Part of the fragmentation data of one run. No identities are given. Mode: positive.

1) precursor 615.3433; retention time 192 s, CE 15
peaks:
  614.3422: 1.000
  615.3436: 0.421
  615.3911: 0.006

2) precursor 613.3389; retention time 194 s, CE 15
peaks:
  613.3389: 1.000

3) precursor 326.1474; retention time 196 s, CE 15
peaks:
  66.9421: 0.029
  119.0859: 0.027
  124.9030: 0.041
  129.0743: 0.037
  175.9879: 0.029
  175.9938: 0.030
  189.0455: 0.039
  192.8765: 0.035
  207.8778: 0.052
  209.8736: 1.000
  210.0268: 0.038
  210.8726: 0.208
  210.8810: 0.030
  211.8736: 0.081
  226.8926: 0.031
  226.9043: 0.031
  227.8829: 0.297
  238.9001: 0.030
  245.8949: 0.180
  247.8367: 0.115
  256.3232: 0.034
  268.7989: 0.028

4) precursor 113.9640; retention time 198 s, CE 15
peaks:
  70.4249: 0.590
  73.9058: 1.000
  87.0986: 0.378
  100.3238: 0.406
  106.4589: 0.892

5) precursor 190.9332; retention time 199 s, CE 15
peaks:
  68.9455: 0.365
  97.9309: 0.289
  105.0714: 0.423
  107.0499: 1.000
  107.9584: 0.380
  109.8813: 0.885
  110.9236: 0.442
  112.0591: 0.423
  132.9051: 0.654
  135.0413: 0.481
  150.0461: 0.808
  152.9015: 0.404

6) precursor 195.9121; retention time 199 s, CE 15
peaks:
  72.9354: 0.946
  113.9597: 0.726
  118.9191: 0.406
  120.9536: 0.728
  122.9482: 0.378
  138.9514: 1.000
  138.9664: 0.648
  144.8649: 0.406
  165.0643: 0.514
  178.1167: 0.539

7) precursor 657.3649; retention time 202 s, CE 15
peaks:
  657.3655: 1.000

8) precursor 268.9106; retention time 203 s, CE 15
peaks:
  95.0834: 0.269
  130.0691: 0.269
  136.0525: 0.791
  139.9787: 0.448
  156.0128: 0.269
  157.8895: 0.284
  160.9320: 0.627
  166.9334: 0.463
  167.8694: 0.299
  180.0799: 0.567
  182.9385: 0.463
  184.8917: 1.000
  187.0452: 0.582
  208.0913: 0.433
  209.0511: 0.284
  210.8812: 0.687
  210.9714: 0.403
  212.8807: 0.537
  221.7842: 0.657
  228.9635: 0.403
  232.7381: 0.433
  236.8234: 0.403

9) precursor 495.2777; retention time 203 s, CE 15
peaks:
  85.0416: 0.013
  133.0988: 0.012
  160.1181: 0.009
  230.8848: 0.008
  241.8870: 0.007
  256.8380: 0.009
  291.7872: 0.007
  313.2124: 0.016
  313.2688: 0.007
  342.7705: 0.010
  348.8831: 0.014
  352.1692: 0.009
  375.9723: 0.007
  386.8533: 0.007
  431.1578: 0.011
  450.1383: 0.008
  450.9177: 0.007
  450.9734: 0.007
  475.1865: 0.007
  481.0723: 0.034
  493.5807: 0.014
  495.2768: 1.000

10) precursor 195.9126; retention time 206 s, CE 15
peaks:
  72.9381: 1.000
  80.0907: 0.271
  88.9810: 0.235
  96.9524: 0.235
  99.0390: 0.173
  108.0516: 0.271
  113.9116: 0.210
  113.9645: 0.727
  117.9350: 0.333
  120.9489: 0.395
  120.9740: 0.198
  128.9879: 0.185
  138.9613: 0.395

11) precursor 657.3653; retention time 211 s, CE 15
peaks:
  657.3648: 1.000

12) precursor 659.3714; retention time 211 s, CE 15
peaks:
  107.8604: 0.017
  243.0848: 0.023
  295.1352: 0.017
  347.9856: 0.013
  398.9646: 0.011
  417.1251: 0.016
  460.0665: 0.015
  482.9115: 0.012
  499.1920: 0.011
  507.4441: 0.014
  533.6072: 0.011
  586.3081: 0.027
  588.3367: 0.017
  595.8031: 0.014
  608.0764: 0.013
  617.3384: 0.012
  628.0121: 0.020
  647.1014: 0.017
  656.0947: 0.011
  657.8682: 0.041
  659.3689: 1.000

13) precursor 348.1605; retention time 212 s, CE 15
peaks:
  97.0319: 0.331
  100.9918: 0.338
  120.0903: 0.343
  126.9478: 0.434
  127.0225: 0.434
  130.0703: 0.742
  148.9211: 0.388
  149.9041: 0.445
  150.9135: 1.000
  162.9977: 0.343
  176.1186: 0.343
  177.9405: 0.719
  193.1199: 0.525
  197.8357: 0.343
  204.8351: 0.605
  216.0906: 0.468
  219.9613: 0.308
  221.9256: 0.457
  222.8429: 0.377
  268.0646: 0.457
  273.8241: 0.434
  291.8529: 0.445

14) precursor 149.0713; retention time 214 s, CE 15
peaks:
  56.9405: 0.153
  57.9549: 0.322
  77.0381: 0.207
  78.1125: 0.288
  91.0161: 0.297
  94.0688: 0.387
  101.0841: 0.467
  107.0758: 0.144
  113.9419: 0.234
  121.0756: 0.909
  122.0810: 0.342
  128.1470: 0.126
  131.0267: 0.216
  134.0484: 0.819
  137.1739: 0.188
  140.9957: 0.495
  149.0692: 1.000

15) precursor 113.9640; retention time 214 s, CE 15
peaks:
  83.0143: 1.000

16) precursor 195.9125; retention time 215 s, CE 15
peaks:
  72.9853: 0.330
  89.9395: 0.495
  93.0574: 0.969
  95.9691: 0.309
  110.9738: 0.825
  113.9625: 0.566
  113.9666: 0.403
  115.9255: 0.433
  120.9560: 0.371
  131.0597: 0.309
  132.0666: 1.000
  132.0713: 0.855
  133.0781: 0.516
  135.0449: 0.344
  138.9303: 0.907
  138.9541: 0.330
  140.0131: 0.289
  147.0531: 0.309
  148.0681: 0.845
  166.0739: 0.825
  170.0833: 0.309
  180.0330: 0.744

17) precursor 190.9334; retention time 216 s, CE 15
peaks:
  94.0662: 0.686
  97.9325: 0.627
  107.0493: 0.703
  107.0633: 0.471
  130.9111: 0.373
  131.0592: 0.353
  132.0720: 0.722
  132.9051: 0.373
  133.1669: 0.647
  135.0473: 0.980
  148.0646: 0.294
  148.0983: 1.000
  164.0410: 0.510
  180.0325: 0.569

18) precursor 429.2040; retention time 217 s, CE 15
peaks:
  57.0557: 0.050
  130.1705: 0.066
  133.0777: 0.115
  136.0228: 0.063
  150.1828: 0.052
  159.0712: 0.064
  163.0326: 1.000
  164.0379: 0.139
  165.0454: 0.053
  165.0497: 0.063
  180.9627: 0.046
  191.0650: 0.594
  192.0657: 0.045
  192.0712: 0.056
  193.0588: 0.096
  238.1059: 0.050
  287.9777: 0.052
  303.0340: 0.057
  309.6741: 0.065
  354.1266: 0.049
  419.7460: 0.050
  429.2058: 0.755

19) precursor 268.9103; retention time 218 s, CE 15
peaks:
  97.9336: 0.459
  132.0676: 0.333
  133.9035: 0.270
  139.8647: 0.496
  148.9181: 0.288
  151.0435: 0.207
  153.0202: 0.207
  159.0853: 0.233
  162.0957: 0.198
  166.9029: 0.261
  171.9151: 0.225
  173.8699: 0.369
  175.8860: 0.757
  184.9451: 0.279
  200.0676: 0.242
  200.1506: 0.324
  209.8725: 0.306
  210.8824: 1.000
  212.8754: 0.207
  213.0653: 0.432
  214.9319: 0.315
  230.8810: 0.225

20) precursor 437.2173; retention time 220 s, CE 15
peaks:
  147.9940: 0.485
  155.0533: 0.504
  164.9205: 0.466
  166.0875: 0.446
  169.9864: 0.563
  272.7835: 0.640
  281.7979: 0.465
  301.1569: 0.621
  301.3313: 0.504
  301.9919: 0.427
  308.7671: 0.504
  308.9397: 0.563
  327.8042: 0.543
  336.7982: 0.795
  340.8107: 0.466
  354.2100: 0.485
  355.7645: 0.446
  355.8426: 0.640
  367.0425: 0.640
  367.1262: 0.466
  419.2075: 0.504
  437.2192: 1.000

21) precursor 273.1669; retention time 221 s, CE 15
peaks:
  84.9603: 0.226
  127.9412: 0.205
  128.0630: 0.240
  131.9188: 0.160
  132.9051: 1.000
  138.8774: 0.162
  139.8669: 0.155
  144.8659: 0.261
  150.9129: 0.607
  155.8569: 0.162
  157.8747: 0.155
  158.9336: 0.297
  166.9132: 0.155
  172.8591: 0.233
  178.8956: 0.346
  183.1010: 0.268
  187.0166: 0.205
  191.9388: 0.544
  192.9584: 0.226
  198.9268: 0.332
  231.2536: 0.211
  273.1688: 0.403

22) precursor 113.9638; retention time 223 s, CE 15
peaks:
  65.2956: 0.648
  109.1312: 1.000

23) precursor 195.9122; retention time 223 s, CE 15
peaks:
  72.9357: 0.340
  97.9559: 0.319
  103.1262: 0.447
  113.9387: 0.532
  113.9640: 0.532
  115.0519: 0.570
  117.9316: 0.644
  117.9368: 0.532
  120.9534: 1.000
  120.9728: 0.702
  124.9053: 0.404
  138.9518: 0.319
  138.9612: 0.352
  138.9670: 0.361
  139.9433: 0.298
  140.0161: 0.958
  152.0634: 0.382

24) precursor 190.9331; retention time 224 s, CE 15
peaks:
  97.9338: 1.000
  107.0476: 0.625
  134.8930: 0.400
  137.1039: 0.375
  146.0964: 0.625
  150.9170: 0.725
  152.0617: 0.375
  152.9026: 0.550
  176.0600: 0.375
  189.0719: 0.650

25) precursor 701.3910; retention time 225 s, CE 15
peaks:
  701.3907: 1.000

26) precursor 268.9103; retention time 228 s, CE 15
peaks:
  91.0537: 0.362
  104.0501: 0.245
  135.0177: 1.000
  150.0243: 0.330
  154.9847: 0.245
  155.9899: 0.266
  157.8939: 0.819
  158.9302: 0.351
  170.1146: 0.362
  172.8605: 0.245
  172.8985: 0.564
  187.8709: 0.479
  192.8697: 0.564
  193.9356: 0.479
  198.8923: 0.255
  198.9284: 0.234
  210.8837: 0.681
  214.0087: 0.372
  214.8350: 0.234
  217.2076: 0.234
  235.8293: 0.309
  260.8340: 0.234

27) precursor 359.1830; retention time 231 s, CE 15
peaks:
  100.9899: 0.160
  111.0419: 0.220
  145.0180: 0.273
  152.0607: 0.134
  187.0914: 0.160
  196.0875: 0.168
  227.1215: 0.134
  233.8325: 0.240
  235.8758: 0.177
  245.8143: 0.214
  248.2929: 0.164
  260.3209: 0.164
  261.1306: 0.248
  262.1285: 0.353
  277.0956: 0.277
  287.1415: 0.160
  302.2921: 0.139
  317.8365: 0.181
  337.1732: 0.475
  337.6750: 0.130
  339.1635: 0.189
  359.1842: 1.000

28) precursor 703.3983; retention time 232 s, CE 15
peaks:
  69.0289: 0.045
  146.1049: 0.030
  147.0153: 0.030
  217.2324: 0.049
  227.9718: 0.054
  273.2147: 0.034
  283.1791: 0.030
  362.9339: 0.077
  370.8333: 0.055
  382.1039: 0.055
  426.3277: 0.043
  454.0381: 0.067
  468.5742: 0.059
  530.0604: 0.048
  553.8101: 0.029
  576.0300: 0.031
  598.9441: 0.057
  599.4095: 0.041
  615.2584: 0.029
  655.6558: 0.044
  666.3776: 0.054
  703.3958: 1.000

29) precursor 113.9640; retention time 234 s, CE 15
peaks:
  60.0586: 1.000
  65.5741: 0.491
  111.8142: 0.277

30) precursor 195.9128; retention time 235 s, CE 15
peaks:
  55.9335: 0.377
  72.9361: 0.585
  73.0784: 0.283
  86.9471: 0.358
  113.9650: 0.812
  129.0450: 0.283
  133.1027: 0.717
  136.0473: 0.427
  138.9639: 0.604
  140.8970: 0.358
  167.0027: 1.000
  171.8593: 0.528

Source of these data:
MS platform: Waters SYNAPT G2-S
